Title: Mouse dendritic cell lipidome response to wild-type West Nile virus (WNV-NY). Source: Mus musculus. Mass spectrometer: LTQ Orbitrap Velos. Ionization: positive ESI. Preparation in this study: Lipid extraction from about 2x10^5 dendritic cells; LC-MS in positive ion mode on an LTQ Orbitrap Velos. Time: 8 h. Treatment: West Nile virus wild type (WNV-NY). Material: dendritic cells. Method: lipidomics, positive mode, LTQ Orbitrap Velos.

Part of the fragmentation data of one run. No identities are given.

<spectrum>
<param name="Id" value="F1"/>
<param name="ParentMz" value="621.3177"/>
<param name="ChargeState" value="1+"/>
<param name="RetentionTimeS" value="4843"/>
<mz>241.240 271.181 279.153 335.140 427.071 433.245 453.268 509.217 565.299</mz>
<int>6.5 11.3 5.6 16.7 7.8 9.9 4.3 43.2 100.0</int>
</spectrum>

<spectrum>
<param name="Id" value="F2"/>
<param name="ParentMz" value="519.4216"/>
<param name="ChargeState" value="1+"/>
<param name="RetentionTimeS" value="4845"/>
<mz>179.061 189.201 195.192 223.226 231.118 249.234 285.183 287.221 297.167 311.334 332.265 345.380 347.231 363.266 374.718 385.476 431.451 443.462 446.408 449.468 459.489 460.531 463.269 473.991 475.414 501.538 502.723 503.518</mz>
<int>4.8 4.6 5.6 7.6 7.4 5.2 4.7 7.9 7.6 14.2 7.8 7.1 12.9 5.7 4.6 6.2 6.4 5.6 5.2 6.1 12.3 16.4 5.1 5.5 7.6 100.0 44.6 43.1</int>
</spectrum>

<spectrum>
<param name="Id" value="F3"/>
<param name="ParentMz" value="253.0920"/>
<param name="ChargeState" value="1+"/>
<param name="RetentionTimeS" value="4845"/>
<mz>90.917 95.086 98.985 108.928 114.096 116.969 126.938 132.964 134.939 150.957 150.975 168.986 169.166 175.004 175.810 193.004 193.021 193.135 195.038 197.120 209.200 211.033 235.111 235.130 235.168</mz>
<int>5.3 7.0 24.4 100.0 4.5 76.7 14.7 71.0 4.7 30.5 19.0 92.5 4.3 6.5 4.5 27.9 9.7 7.3 7.9 7.6 4.7 39.4 23.4 8.5 7.8</int>
</spectrum>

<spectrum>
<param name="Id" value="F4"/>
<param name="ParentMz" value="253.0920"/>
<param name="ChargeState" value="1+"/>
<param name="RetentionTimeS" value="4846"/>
<mz>99.078 151.074 169.048 175.051 177.156 179.200 192.983 195.072 197.087 207.199 208.049 209.167 211.072 235.205 236.228 243.758</mz>
<int>6.5 12.5 6.2 8.2 12.2 5.6 100.0 67.5 11.7 10.2 5.4 5.8 99.2 81.9 4.9 8.0</int>
</spectrum>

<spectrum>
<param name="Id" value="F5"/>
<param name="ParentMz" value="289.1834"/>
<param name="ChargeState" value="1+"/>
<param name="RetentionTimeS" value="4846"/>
<mz>90.978 98.986 106.088 116.910 121.030 125.001 144.941 162.975 172.973 173.973 174.916 190.983 214.762 224.967 228.208 229.036 232.994 236.105 271.211</mz>
<int>4.1 5.8 7.8 12.7 14.4 9.1 12.6 10.2 100.0 6.5 83.2 9.5 4.5 7.4 5.2 21.8 6.5 4.2 5.6</int>
</spectrum>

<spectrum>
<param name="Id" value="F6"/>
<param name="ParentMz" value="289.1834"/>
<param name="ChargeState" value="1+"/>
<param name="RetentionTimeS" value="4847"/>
<mz>106.126 135.086 171.074 178.979 189.245 199.000 205.253 207.207 222.210 225.009 226.857 229.061 229.774 233.127 243.104 246.289 247.088 261.244 271.297 272.233 272.979</mz>
<int>7.4 23.5 5.8 6.3 4.1 4.8 5.4 16.8 8.1 9.6 8.1 73.7 5.4 20.3 13.4 8.9 18.1 7.7 100.0 4.3 7.8</int>
</spectrum>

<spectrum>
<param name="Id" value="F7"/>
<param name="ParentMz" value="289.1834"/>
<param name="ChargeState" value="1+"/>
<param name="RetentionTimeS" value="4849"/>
<mz>106.113 121.133 123.153 128.071 135.138 167.186 201.195 204.151 217.026 225.139 227.203 229.059 230.141 231.190 234.271 245.308 247.148 253.221 271.284 272.298</mz>
<int>11.4 26.0 10.8 5.9 4.9 6.0 9.3 5.0 5.6 13.2 14.1 44.1 16.2 9.2 15.2 6.0 17.9 7.4 100.0 17.4</int>
</spectrum>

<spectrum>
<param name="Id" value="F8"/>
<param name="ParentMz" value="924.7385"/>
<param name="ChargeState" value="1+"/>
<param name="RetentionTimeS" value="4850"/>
<mz>208.073 253.092 255.282 536.431 556.459 607.450 650.694 652.338 664.870 755.048 848.730 864.907 869.428 890.064 901.468 906.702 907.460</mz>
<int>10.4 13.7 17.0 19.7 29.2 29.0 31.5 13.0 20.3 24.9 16.5 10.0 11.2 18.2 41.8 100.0 10.6</int>
</spectrum>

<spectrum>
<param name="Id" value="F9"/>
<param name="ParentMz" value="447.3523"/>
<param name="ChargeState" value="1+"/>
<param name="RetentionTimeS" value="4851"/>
<mz>99.133 141.127 149.083 289.117 307.228</mz>
<int>21.7 82.1 6.2 100.0 34.0</int>
</spectrum>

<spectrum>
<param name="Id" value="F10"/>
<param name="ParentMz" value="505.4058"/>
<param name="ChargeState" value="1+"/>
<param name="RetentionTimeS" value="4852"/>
<mz>205.260 223.148 231.027 253.253 283.178 314.291 355.230 371.366 389.326 399.440 403.362 407.453 417.366 430.465 441.683 445.214 447.400 464.957 469.392 487.529 488.350 497.110</mz>
<int>6.4 6.6 5.1 6.4 6.0 9.1 5.8 5.2 4.0 4.4 6.1 4.5 9.1 5.6 6.6 22.1 13.4 4.4 10.5 100.0 41.6 10.4</int>
</spectrum>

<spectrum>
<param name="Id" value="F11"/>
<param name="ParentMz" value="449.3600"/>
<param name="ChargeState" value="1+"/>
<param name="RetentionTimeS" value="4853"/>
<mz>83.119 100.133 141.058 142.072 143.122 148.986 150.023 151.005 289.267 290.179 291.158 307.303 308.149 309.257 389.097 421.117 431.393 432.491</mz>
<int>4.0 13.1 75.0 79.6 14.3 7.6 6.3 4.0 45.4 95.9 100.0 6.9 33.1 48.7 7.5 4.4 33.5 7.8</int>
</spectrum>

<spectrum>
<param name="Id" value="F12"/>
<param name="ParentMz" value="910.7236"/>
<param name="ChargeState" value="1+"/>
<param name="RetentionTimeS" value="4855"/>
<mz>259.177 334.057 378.097 411.265 445.308 476.526 477.478 479.274 503.852 524.529 581.825 608.842 609.756 630.717 637.604 797.667 817.676 827.291 850.470 863.562 866.966 892.797 894.077</mz>
<int>20.3 82.7 55.9 67.1 29.9 32.1 45.0 24.8 40.3 54.1 41.3 74.4 21.9 46.9 100.0 41.2 36.6 35.2 30.5 63.3 66.0 43.2 13.8</int>
</spectrum>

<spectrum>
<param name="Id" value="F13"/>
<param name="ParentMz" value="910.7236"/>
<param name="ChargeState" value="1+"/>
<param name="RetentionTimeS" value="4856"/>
<mz>249.250 282.125 326.663 345.258 460.516 511.483 530.895 567.116 575.830 580.563 601.803 609.475 628.463 635.763 647.379 655.719 665.729 700.897 708.556 738.965 827.118 851.197 861.504 866.218 892.785 894.276 901.822</mz>
<int>17.2 34.6 19.4 16.5 44.5 47.6 27.6 100.0 64.3 27.3 15.3 11.6 23.5 36.7 82.9 26.9 22.2 21.5 31.6 27.4 29.3 21.0 18.1 24.9 17.0 35.8 24.2</int>
</spectrum>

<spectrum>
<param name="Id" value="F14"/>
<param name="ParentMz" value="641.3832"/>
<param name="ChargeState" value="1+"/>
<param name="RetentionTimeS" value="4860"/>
<mz>137.099 195.014 219.166 270.098 283.135 284.334 353.319 368.179 369.239 385.382 417.251 428.479 447.353 451.362 492.226 501.412 518.717 536.438 553.823 560.599 579.661 581.492 583.289 585.172 605.505 622.709 623.565 624.479</mz>
<int>13.0 100.0 13.3 9.6 42.8 9.6 14.5 8.8 12.5 10.8 14.7 8.8 16.7 12.4 22.3 14.6 9.6 10.1 18.5 13.7 23.6 43.5 24.0 19.7 19.1 65.0 90.5 67.3</int>
</spectrum>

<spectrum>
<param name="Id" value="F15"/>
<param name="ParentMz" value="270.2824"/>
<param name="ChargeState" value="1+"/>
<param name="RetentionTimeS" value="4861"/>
<mz>144.118 158.146 158.872 184.156 210.232 227.173 252.223 253.206</mz>
<int>8.1 100.0 5.9 4.6 7.7 4.1 50.6 18.6</int>
</spectrum>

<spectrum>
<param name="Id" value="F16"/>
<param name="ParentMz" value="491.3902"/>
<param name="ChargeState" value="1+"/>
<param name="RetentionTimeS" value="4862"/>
<mz>141.171 171.112 217.200 241.264 249.266 253.219 255.278 278.063 295.237 297.212 333.198 341.295 379.284 403.170 415.441 419.305 429.484 431.271 433.320 435.678 448.506 455.123 456.120 457.408 459.719 473.555 474.507 483.239</mz>
<int>6.1 21.9 8.5 7.9 8.2 7.1 18.0 7.9 8.8 8.0 17.4 7.0 27.5 11.5 7.3 8.9 7.4 17.1 19.6 17.4 9.1 32.6 17.2 13.7 10.8 100.0 52.2 14.4</int>
</spectrum>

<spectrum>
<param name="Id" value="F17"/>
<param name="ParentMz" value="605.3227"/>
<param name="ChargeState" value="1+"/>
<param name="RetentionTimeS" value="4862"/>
<mz>109.102 159.082 193.043 213.166 215.145 223.054 241.065 243.177 271.208 279.117 297.128 335.180 343.089 493.190 605.322</mz>
<int>4.2 14.3 10.3 10.6 28.1 20.2 8.8 10.4 77.3 100.0 15.1 69.1 6.6 6.3 59.7</int>
</spectrum>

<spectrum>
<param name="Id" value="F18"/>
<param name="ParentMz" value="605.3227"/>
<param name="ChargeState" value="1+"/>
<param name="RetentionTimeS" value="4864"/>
<mz>159.054 215.143 223.089 241.086 243.226 271.213 279.117 297.221 335.152 343.157 437.194 493.200 531.452 545.282 547.926 549.277 587.642 588.485</mz>
<int>5.2 12.8 13.5 13.3 4.6 46.1 48.3 16.3 100.0 7.4 5.9 22.0 4.5 7.7 4.2 66.2 16.0 7.7</int>
</spectrum>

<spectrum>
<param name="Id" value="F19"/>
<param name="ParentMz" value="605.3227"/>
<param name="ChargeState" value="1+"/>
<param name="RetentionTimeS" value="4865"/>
<mz>159.112 215.138 222.986 241.042 243.252 271.142 279.058 297.127 335.114 343.033 353.250 437.165 493.146 545.406 549.234 587.572 588.400</mz>
<int>7.2 10.2 7.9 10.8 8.3 28.0 40.1 12.9 100.0 4.2 5.1 4.8 23.5 8.1 75.4 8.8 8.5</int>
</spectrum>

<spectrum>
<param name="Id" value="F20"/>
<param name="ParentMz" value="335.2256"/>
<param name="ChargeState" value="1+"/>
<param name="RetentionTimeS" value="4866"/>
<mz>85.112 116.026 142.133 149.145 150.141 167.057 170.188 177.051 191.219 195.156 205.154 223.113 233.111 243.204 261.219 275.249 277.123 279.340 291.304 300.324 307.345 308.271 317.340 318.350</mz>
<int>12.9 6.7 6.0 52.5 4.7 20.0 5.4 7.7 12.0 29.1 100.0 52.6 8.5 7.0 6.8 10.1 23.1 14.1 8.7 5.7 7.1 7.9 84.4 22.5</int>
</spectrum>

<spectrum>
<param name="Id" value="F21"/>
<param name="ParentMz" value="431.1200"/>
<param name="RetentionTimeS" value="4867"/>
<mz>98.985 208.955 210.952 316.930 318.925 320.923 361.029 413.081</mz>
<int>100.0 46.9 21.4 5.1 4.4 9.9 9.3 20.5</int>
</spectrum>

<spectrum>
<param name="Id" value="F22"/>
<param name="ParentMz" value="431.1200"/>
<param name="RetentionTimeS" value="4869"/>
<mz>125.105 208.952 210.989 237.056 311.322 319.010 320.888 343.073 371.246 375.309 413.140 414.225</mz>
<int>4.2 8.8 7.0 50.6 4.6 46.4 100.0 21.1 4.3 7.8 66.1 18.3</int>
</spectrum>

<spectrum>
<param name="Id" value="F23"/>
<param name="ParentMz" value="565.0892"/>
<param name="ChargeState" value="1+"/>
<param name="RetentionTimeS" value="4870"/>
<mz>215.192 238.188 239.299 257.198 271.199 279.216 281.242 282.224 298.368 300.298 309.349 313.326 327.348 328.406 335.235 341.262 371.106 453.181 477.511 487.594 491.266 500.175 505.410 509.249 523.302 547.293 548.269</mz>
<int>5.4 5.3 4.5 4.3 6.1 7.0 30.3 5.6 4.4 4.3 16.7 4.0 15.1 9.6 23.3 5.1 92.8 15.4 4.4 4.1 13.0 6.0 15.9 100.0 8.9 87.6 66.1</int>
</spectrum>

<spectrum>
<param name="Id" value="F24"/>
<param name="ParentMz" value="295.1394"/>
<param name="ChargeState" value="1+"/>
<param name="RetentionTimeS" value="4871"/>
<mz>157.116 182.050 207.045 209.202 211.229 233.227 235.198 237.102 249.282 253.176 259.167 263.239 267.275 277.224 278.189</mz>
<int>4.1 4.2 7.1 5.6 6.0 4.2 16.1 26.2 8.7 4.8 13.0 8.0 7.3 100.0 20.4</int>
</spectrum>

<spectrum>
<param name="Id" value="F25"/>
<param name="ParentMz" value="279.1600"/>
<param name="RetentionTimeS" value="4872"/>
<mz>148.986 167.064 191.171 203.241 205.042 217.145 219.209 223.117 233.225 237.142 243.180 247.202 251.193 261.219</mz>
<int>28.4 17.0 8.5 7.3 84.1 6.1 6.9 17.6 12.7 9.9 28.8 7.9 6.9 100.0</int>
</spectrum>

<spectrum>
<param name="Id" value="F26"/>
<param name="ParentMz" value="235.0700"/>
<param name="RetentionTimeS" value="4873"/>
<mz>108.928 116.969 128.969 130.985 132.964 157.001 175.012 193.022 235.071</mz>
<int>9.9 4.8 9.7 4.3 10.2 61.8 10.2 100.0 13.3</int>
</spectrum>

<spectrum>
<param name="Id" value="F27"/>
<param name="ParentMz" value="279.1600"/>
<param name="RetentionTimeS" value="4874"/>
<mz>147.143 149.069 152.005 163.141 167.130 179.167 185.099 190.051 191.167 195.209 202.809 205.117 217.217 219.211 220.917 223.200 237.167 243.225 247.267 251.138 261.211 262.032</mz>
<int>5.8 45.4 5.5 7.3 10.5 16.9 5.2 5.1 4.7 5.7 4.8 100.0 5.6 17.5 8.9 12.3 14.3 25.9 7.3 4.3 81.6 17.2</int>
</spectrum>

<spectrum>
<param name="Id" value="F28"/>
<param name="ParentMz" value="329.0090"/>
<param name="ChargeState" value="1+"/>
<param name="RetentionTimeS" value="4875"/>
<mz>174.931 250.900 251.997 252.957 269.223 311.114 312.108</mz>
<int>9.3 58.3 5.7 100.0 4.6 34.3 4.1</int>
</spectrum>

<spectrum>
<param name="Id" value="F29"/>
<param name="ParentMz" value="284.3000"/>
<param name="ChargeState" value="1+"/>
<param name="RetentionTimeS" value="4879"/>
<mz>127.139 150.138 158.112 163.151 170.138 178.184 186.169 200.254 222.977 224.164 240.120 242.241 247.301 249.216 256.242 266.256 267.257</mz>
<int>9.3 6.8 73.9 5.4 11.2 5.2 8.0 4.5 10.3 8.9 5.6 7.5 6.2 39.1 83.5 51.0 100.0</int>
</spectrum>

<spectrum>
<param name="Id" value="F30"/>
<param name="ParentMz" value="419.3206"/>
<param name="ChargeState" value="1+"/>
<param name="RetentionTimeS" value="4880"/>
<mz>127.172 149.058 167.055 192.194 261.298 274.275 275.141 279.243 289.280 293.249 307.308 361.126 375.351 391.421 401.428 402.409 410.694</mz>
<int>54.5 37.0 4.1 4.1 20.5 5.1 100.0 7.6 21.0 21.4 10.3 6.3 4.0 4.3 38.4 12.5 9.5</int>
</spectrum>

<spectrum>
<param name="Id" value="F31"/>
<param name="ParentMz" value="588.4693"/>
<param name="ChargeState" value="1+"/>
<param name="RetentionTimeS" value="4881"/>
<mz>142.159 182.110 233.254 250.929 284.271 357.209 370.315 377.250 379.227 396.329 408.461 420.704 431.453 475.445 510.356 512.557 514.569 521.373 524.359 525.506 528.659 530.349 546.645 553.406 557.769 570.439 571.565 573.787</mz>
<int>73.1 6.3 6.0 15.5 8.2 10.0 12.4 13.1 5.5 5.9 10.4 5.6 6.4 5.9 12.6 8.3 7.4 7.5 12.9 7.5 37.2 19.6 13.1 19.7 7.7 60.9 100.0 6.3</int>
</spectrum>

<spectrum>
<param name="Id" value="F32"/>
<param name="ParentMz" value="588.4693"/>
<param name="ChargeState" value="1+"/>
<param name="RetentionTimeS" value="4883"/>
<mz>128.015 142.057 212.040 252.209 271.175 287.254 364.363 371.235 394.246 397.401 408.443 413.365 423.314 441.470 461.829 475.414 477.194 481.415 494.485 500.428 525.377 528.240 544.560 553.442 559.428 570.554 571.421 572.577</mz>
<int>9.2 67.1 13.1 11.0 13.6 10.1 20.0 9.3 16.5 17.2 8.7 11.2 9.6 14.3 22.5 9.4 9.7 13.0 12.6 10.4 11.0 39.9 10.4 10.8 9.4 65.4 100.0 13.1</int>
</spectrum>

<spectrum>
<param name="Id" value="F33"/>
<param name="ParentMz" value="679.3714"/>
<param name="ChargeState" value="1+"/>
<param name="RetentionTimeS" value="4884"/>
<mz>207.088 225.152 263.323 285.268 287.241 291.333 401.323 405.428 438.237 489.677 499.845 501.597 517.424 547.515 567.478 609.653 617.725 619.530 621.592 623.745 631.844 634.600 643.871 645.583 651.692 661.579 662.583 663.526</mz>
<int>4.4 5.4 4.4 4.6 11.1 4.6 5.0 6.2 5.3 4.1 8.9 5.6 4.4 9.1 6.2 13.6 6.5 16.2 11.0 6.8 7.0 7.5 15.7 6.7 5.0 99.6 100.0 10.1</int>
</spectrum>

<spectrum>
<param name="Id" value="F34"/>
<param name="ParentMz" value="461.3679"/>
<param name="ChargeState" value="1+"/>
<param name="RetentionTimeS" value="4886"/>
<mz>83.022 85.093 99.127 113.153 141.093 148.986 155.062 288.091 289.111 303.122 307.204 321.180 443.370 444.258</mz>
<int>7.7 40.2 38.4 8.7 67.0 12.7 59.5 6.5 100.0 87.2 42.0 31.6 15.1 4.4</int>
</spectrum>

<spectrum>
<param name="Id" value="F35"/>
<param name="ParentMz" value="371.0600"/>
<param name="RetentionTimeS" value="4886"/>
<mz>116.969 195.038 268.953 311.000 329.011 353.047 371.058</mz>
<int>13.4 100.0 8.4 10.9 13.9 4.3 7.4</int>
</spectrum>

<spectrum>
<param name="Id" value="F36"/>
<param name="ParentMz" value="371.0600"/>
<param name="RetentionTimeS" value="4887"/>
<mz>129.046 147.076 195.020 241.198 259.202 268.856 295.026 311.066 329.061 353.131 355.134</mz>
<int>8.0 6.7 18.1 5.5 20.6 4.0 10.1 8.9 100.0 14.7 45.1</int>
</spectrum>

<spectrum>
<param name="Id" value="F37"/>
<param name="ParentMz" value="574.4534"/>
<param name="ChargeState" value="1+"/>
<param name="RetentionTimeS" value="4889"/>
<mz>128.159 142.123 165.013 243.034 255.190 260.154 269.178 274.247 283.285 293.086 311.272 361.441 434.173 447.690 461.501 488.273 489.271 512.904 514.520 516.226 517.491 520.507 521.320 523.457 531.437 556.535 557.507 566.022</mz>
<int>86.7 12.7 11.3 9.2 11.5 11.8 10.1 11.5 19.7 24.8 20.9 9.1 16.1 10.9 16.4 12.4 9.8 11.2 19.7 24.1 9.3 13.4 9.7 13.0 10.6 100.0 98.0 14.9</int>
</spectrum>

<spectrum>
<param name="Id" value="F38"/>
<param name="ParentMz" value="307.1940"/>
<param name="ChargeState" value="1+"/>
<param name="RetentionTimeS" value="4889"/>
<mz>118.153 121.030 123.119 149.025 213.057 226.117 283.286 289.205 301.839</mz>
<int>6.2 77.5 8.1 100.0 18.9 6.6 6.8 6.4 5.3</int>
</spectrum>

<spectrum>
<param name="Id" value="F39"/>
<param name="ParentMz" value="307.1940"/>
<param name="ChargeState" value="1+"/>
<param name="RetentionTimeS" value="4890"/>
<mz>141.147 148.997 167.064 173.133 197.105 247.069 249.199 261.268 263.211 271.156 279.271 289.207 290.173</mz>
<int>22.6 100.0 22.0 5.1 4.2 6.1 4.8 4.7 6.1 7.4 5.7 43.3 10.7</int>
</spectrum>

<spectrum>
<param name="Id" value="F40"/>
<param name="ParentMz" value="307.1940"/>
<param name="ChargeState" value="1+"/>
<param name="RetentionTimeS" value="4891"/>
<mz>149.005 167.057 247.199 251.239 265.332 275.324 289.201 290.102</mz>
<int>100.0 22.8 9.7 5.9 5.7 5.5 52.1 13.8</int>
</spectrum>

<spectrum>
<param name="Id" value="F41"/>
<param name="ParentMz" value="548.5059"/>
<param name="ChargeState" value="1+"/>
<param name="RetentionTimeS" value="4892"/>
<mz>199.188 261.081 277.116 281.112 283.186 294.319 311.283 312.326 345.190 346.151 398.374 417.444 430.453 434.402 435.281 475.490 488.259 489.429 490.555 503.856 504.458 506.267 513.612 520.237 529.317 530.441 531.542 540.080</mz>
<int>6.1 11.8 5.4 4.9 6.7 6.1 15.1 23.0 7.9 9.3 4.9 7.5 5.2 5.6 7.6 35.7 17.9 7.3 11.7 4.6 5.0 6.1 6.6 12.2 8.0 90.5 100.0 21.6</int>
</spectrum>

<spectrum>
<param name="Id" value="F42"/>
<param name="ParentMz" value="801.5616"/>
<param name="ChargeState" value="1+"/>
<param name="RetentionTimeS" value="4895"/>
<mz>203.167 219.119 728.463 741.663 784.321</mz>
<int>5.8 100.0 12.9 4.3 45.7</int>
</spectrum>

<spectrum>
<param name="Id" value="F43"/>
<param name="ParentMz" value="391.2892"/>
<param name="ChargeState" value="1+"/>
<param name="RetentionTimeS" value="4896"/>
<mz>71.084 141.161 148.992 167.136 195.130 247.247 251.167 261.174 279.147 328.327 333.225 347.420 373.307 374.247</mz>
<int>10.7 7.6 65.0 8.3 5.2 5.8 6.4 16.9 100.0 4.3 5.2 4.3 28.9 10.3</int>
</spectrum>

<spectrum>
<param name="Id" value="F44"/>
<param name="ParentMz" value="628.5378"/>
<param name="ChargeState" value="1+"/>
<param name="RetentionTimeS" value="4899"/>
<mz>317.256 355.378 369.391 377.448 397.305 401.288 411.434 415.121 429.465 453.066 467.377 479.439 483.363 497.372 516.893 530.985 543.184 568.645 569.688 570.506 583.374 584.694 585.713 587.208 593.522 610.727 611.583 612.610</mz>
<int>8.6 24.7 7.8 5.1 12.4 8.4 7.6 5.4 5.0 5.7 7.9 6.0 6.4 12.0 5.4 5.3 12.3 23.6 11.6 11.1 5.2 10.3 7.1 10.0 7.4 66.4 100.0 5.7</int>
</spectrum>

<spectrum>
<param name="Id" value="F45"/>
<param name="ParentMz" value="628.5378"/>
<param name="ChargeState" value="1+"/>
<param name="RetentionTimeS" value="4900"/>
<mz>195.035 250.274 278.281 291.249 372.184 377.271 383.398 393.250 395.313 411.396 419.786 429.311 439.458 453.055 492.522 500.308 512.438 513.339 523.423 542.883 551.568 555.535 568.477 569.433 570.608 587.088 610.385 611.485</mz>
<int>7.1 6.1 6.6 9.0 9.0 26.1 30.2 8.5 6.9 11.2 6.1 11.6 9.1 7.7 10.8 6.6 6.3 13.7 11.4 15.4 9.0 6.3 8.5 21.9 18.6 13.5 50.5 100.0</int>
</spectrum>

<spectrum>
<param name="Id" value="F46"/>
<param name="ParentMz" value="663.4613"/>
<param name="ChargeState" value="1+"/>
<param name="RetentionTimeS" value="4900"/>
<mz>217.020 427.068 439.207 469.334 495.271 551.334 607.396</mz>
<int>22.0 6.6 11.4 12.1 100.0 95.8 24.5</int>
</spectrum>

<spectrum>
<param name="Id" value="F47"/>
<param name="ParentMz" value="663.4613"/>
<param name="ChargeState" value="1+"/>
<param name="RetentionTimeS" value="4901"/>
<mz>469.374 551.392 607.472</mz>
<int>13.7 16.3 100.0</int>
</spectrum>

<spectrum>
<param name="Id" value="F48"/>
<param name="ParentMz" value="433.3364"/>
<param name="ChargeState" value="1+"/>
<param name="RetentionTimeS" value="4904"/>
<mz>98.985 149.025 210.952</mz>
<int>36.2 100.0 7.3</int>
</spectrum>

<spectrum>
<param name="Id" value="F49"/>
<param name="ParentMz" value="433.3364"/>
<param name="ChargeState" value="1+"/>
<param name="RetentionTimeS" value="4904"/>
<mz>99.051 127.044 141.073 148.957 275.065 289.064 293.158 307.266 318.972 320.962 322.875 415.325 416.323</mz>
<int>20.8 60.3 69.5 23.9 96.4 100.0 30.8 30.9 4.8 19.1 21.8 17.9 11.9</int>
</spectrum>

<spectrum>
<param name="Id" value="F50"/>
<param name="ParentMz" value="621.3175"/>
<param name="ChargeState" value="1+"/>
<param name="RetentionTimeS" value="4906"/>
<mz>121.103 147.118 159.082 175.017 189.166 193.043 213.166 215.145 223.054 239.049 241.065 241.197 243.177 245.000 271.209 279.117 295.113 297.129 312.926 321.031 335.181 377.096 397.064 427.068 433.159 453.128 509.190 621.317</mz>
<int>3.7 25.1 12.7 5.1 5.2 6.8 10.2 31.2 50.0 5.1 6.3 4.1 8.0 17.3 57.0 52.0 4.8 5.9 16.9 9.7 17.3 15.2 8.5 10.9 89.9 33.7 40.6 100.0</int>
</spectrum>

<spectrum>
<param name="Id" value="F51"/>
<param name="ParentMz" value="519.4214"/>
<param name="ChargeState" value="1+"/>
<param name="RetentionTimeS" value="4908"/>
<mz>205.109 211.085 221.195 223.247 229.150 249.285 255.220 281.228 283.197 311.223 363.297 365.322 407.216 434.708 436.041 443.382 459.455 460.174 461.324 462.910 469.576 476.231 483.399 485.443 500.246 501.506 502.326 503.280</mz>
<int>11.3 4.5 4.4 5.6 4.0 4.6 7.9 5.3 12.6 6.9 5.9 4.7 4.7 5.5 7.0 4.6 7.7 5.1 11.1 6.2 4.3 4.2 18.2 4.4 5.7 100.0 15.6 18.3</int>
</spectrum>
